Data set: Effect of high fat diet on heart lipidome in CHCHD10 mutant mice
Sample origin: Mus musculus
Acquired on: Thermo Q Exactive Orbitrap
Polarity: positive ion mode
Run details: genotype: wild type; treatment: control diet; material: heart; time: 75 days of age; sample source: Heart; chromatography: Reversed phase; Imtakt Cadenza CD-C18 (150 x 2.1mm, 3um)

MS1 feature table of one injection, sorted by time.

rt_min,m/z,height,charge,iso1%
22.67,910.7973,6.1e5,-,-
22.67,338.2765,5.3e5,-,-
22.67,802.6869,4.7e5,-,-
22.67,663.9486,3.7e5,-,-
22.67,784.5831,3.2e5,-,-
22.67,676.9998,3.2e5,-,-
22.67,702.6372,3.2e5,-,-
22.69,869.7220,2.1e6,1,62
22.69,808.7020,1.7e6,-,-
22.69,782.6846,1.7e6,1,52
22.69,676.6583,1.4e6,1,56
22.69,720.6492,1.3e6,1,48
22.69,612.5558,9.3e5,1,37
22.69,620.7061,8.4e5,-,-
22.69,1014.7866,6.5e5,1,94
22.69,369.3360,6.3e5,-,-
22.69,1044.7979,6.3e5,1,69
22.69,621.7085,5.5e5,-,-
22.69,639.5748,5.3e5,-,-
22.69,751.5602,4.7e5,-,-
22.69,591.5709,4.6e5,-,-
22.69,881.4710,4.4e5,-,-
22.69,988.8516,3.6e5,-,-
22.71,878.7425,2.9e6,-,-
22.71,912.7635,2.5e6,1,66
22.71,852.7268,1.2e6,-,-
22.71,895.7368,1.1e6,1,75
22.71,708.6957,1.1e6,1,47
22.71,654.6209,1.0e6,1,35
22.71,639.6478,9.8e5,-,-
22.71,958.8025,6.5e5,-,-
22.71,712.6802,6.1e5,1,59
22.71,783.5715,3.9e5,-,-
22.71,812.6936,3.7e5,-,-
22.71,490.4254,3.2e5,-,-
22.71,826.7114,3.0e5,-,-
22.73,751.7639,2.1e6,1,66
22.73,882.7631,1.8e6,-,-
22.73,737.7479,1.8e6,1,60
22.73,694.6806,1.8e6,1,47
